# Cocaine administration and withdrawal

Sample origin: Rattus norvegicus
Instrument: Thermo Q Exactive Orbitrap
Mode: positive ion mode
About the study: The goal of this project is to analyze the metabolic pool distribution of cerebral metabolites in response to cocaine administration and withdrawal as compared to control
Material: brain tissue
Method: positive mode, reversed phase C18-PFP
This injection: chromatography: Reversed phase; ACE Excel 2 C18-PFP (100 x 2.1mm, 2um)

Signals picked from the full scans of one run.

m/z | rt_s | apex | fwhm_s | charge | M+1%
431.0 | 40 | 8.1e4 | 2 | - | -
238.1 | 40 | 8.0e4 | 2 | - | -
165.0 | 40 | 8.0e4 | 2 | - | -
313.0 | 40 | 5.8e4 | 3 | - | -
313.8 | 40 | 5.7e4 | 3 | - | -
438.8 | 40 | 5.4e4 | 2 | - | -
339.8 | 40 | 4.9e4 | 2 | - | -
910.8 | 40 | 4.8e4 | 1 | - | -
555.8 | 40 | 4.8e4 | 6 | - | -
108.0 | 40 | 4.4e4 | 2 | - | -
437.8 | 40 | 4.3e4 | 2 | - | -
423.8 | 40 | 4.1e4 | 2 | - | -
293.1 | 40 | 4.1e4 | 2 | - | -
919.2 | 40 | 3.4e4 | 2 | - | -
674.7 | 40 | 3.2e4 | 5 | - | -
386.3 | 40 | 4.0e4 | 2 | - | -
239.1 | 40 | 3.3e4 | 2 | - | -
294.9 | 41 | 1.4e5 | 5 | - | -
249.1 | 41 | 9.3e4 | 3 | - | -
208.1 | 41 | 8.8e4 | 3 | - | -
333.2 | 41 | 8.2e4 | 4 | - | -
362.8 | 41 | 7.1e4 | 2 | 1 | 17
130.3 | 41 | 6.4e4 | 5 | - | -
305.7 | 41 | 4.9e4 | 1 | - | -
387.8 | 41 | 3.5e4 | 3 | - | -
320.9 | 41 | 3.3e4 | 4 | - | -
334.1 | 41 | 1.5e5 | 3 | - | -
273.0 | 41 | 1.1e5 | 2 | 1 | 22
265.1 | 41 | 8.6e4 | 2 | - | -
180.1 | 41 | 6.8e4 | 5 | - | -
292.0 | 41 | 6.3e4 | 2 | - | -
242.0 | 41 | 5.9e4 | 3 | - | -
378.1 | 41 | 1.0e5 | 2 | - | -
367.9 | 41 | 4.7e4 | 3 | - | -
234.2 | 41 | 3.1e4 | 8 | - | -
357.0 | 42 | 1.2e5 | 2 | 1 | 20
188.1 | 42 | 9.3e4 | 5 | - | -
319.8 | 42 | 9.2e4 | 3 | - | -
481.8 | 42 | 7.6e4 | 3 | - | -
343.9 | 42 | 7.4e4 | 2 | - | -
122.3 | 42 | 5.9e4 | 3 | - | -
465.1 | 42 | 5.7e4 | 2 | - | -
201.2 | 42 | 5.5e4 | 3 | - | -
245.9 | 42 | 5.4e4 | 2 | - | -
174.2 | 42 | 5.2e4 | 3 | - | -
356.1 | 42 | 4.6e4 | 5 | - | -
375.0 | 42 | 4.3e4 | 2 | - | -
230.2 | 42 | 3.9e4 | 3 | - | -
331.1 | 42 | 3.6e4 | 2 | - | -
301.3 | 42 | 3.4e4 | 2 | - | -
241.1 | 42 | 1.4e5 | 2 | - | -
183.1 | 42 | 1.4e5 | 3 | - | -
181.0 | 42 | 1.2e5 | 5 | - | -
332.1 | 42 | 8.9e4 | 2 | - | -
343.0 | 42 | 7.6e4 | 4 | - | -
202.0 | 42 | 1.4e5 | 3 | - | -
465.7 | 42 | 1.2e5 | 3 | 1 | 18
197.0 | 42 | 1.2e5 | 2 | - | -
195.0 | 42 | 1.1e5 | 4 | - | -
214.1 | 42 | 1.1e5 | 2 | - | -
383.7 | 42 | 8.1e4 | 2 | 1 | 22
261.1 | 42 | 8.0e4 | 2 | - | -
199.2 | 42 | 7.4e4 | 3 | - | -
472.8 | 42 | 6.5e4 | 2 | - | -
200.1 | 42 | 6.2e4 | 3 | - | -
268.1 | 42 | 6.0e4 | 4 | - | -
376.6 | 42 | 5.7e4 | 2 | - | -
339.1 | 42 | 5.2e4 | 3 | 1 | 19
458.6 | 42 | 4.4e4 | 3 | - | -
369.0 | 42 | 4.4e4 | 3 | - | -
213.0 | 42 | 4.4e4 | 3 | - | -
233.1 | 42 | 3.2e4 | 2 | - | -
247.1 | 43 | 1.0e5 | 3 | - | -
159.1 | 43 | 8.5e4 | 3 | - | -
352.9 | 43 | 6.6e4 | 3 | 1 | 24
344.9 | 43 | 4.0e4 | 3 | - | -
304.3 | 43 | 7.6e4 | 2 | 1 | 28
538.4 | 43 | 7.6e4 | 2 | 1 | 49
490.0 | 43 | 6.0e4 | 3 | 1 | 29
529.9 | 43 | 4.5e4 | 3 | - | -
473.8 | 43 | 3.4e4 | 3 | - | -
522.9 | 43 | 3.3e4 | 2 | - | -
529.1 | 43 | 3.3e4 | 2 | - | -
102.2 | 44 | 1.5e5 | 5 | - | -
131.1 | 44 | 9.7e4 | 2 | - | -
302.0 | 44 | 7.7e4 | 5 | - | -
782.0 | 44 | 7.5e4 | 2 | - | -
455.0 | 44 | 6.4e4 | 2 | - | -
440.2 | 44 | 5.3e4 | 1 | - | -
402.8 | 44 | 4.3e4 | 2 | - | -
265.0 | 44 | 4.0e4 | 3 | - | -
196.0 | 44 | 1.5e5 | 1 | - | -
328.1 | 44 | 1.0e5 | 2 | 1 | 27
715.9 | 44 | 8.8e4 | 3 | - | -
698.7 | 44 | 8.2e4 | 2 | - | -
446.0 | 44 | 7.6e4 | 2 | - | -
182.0 | 44 | 6.9e4 | 7 | - | -
489.1 | 44 | 4.6e4 | 3 | - | -
796.8 | 44 | 4.5e4 | 2 | - | -
666.8 | 44 | 4.3e4 | 3 | - | -
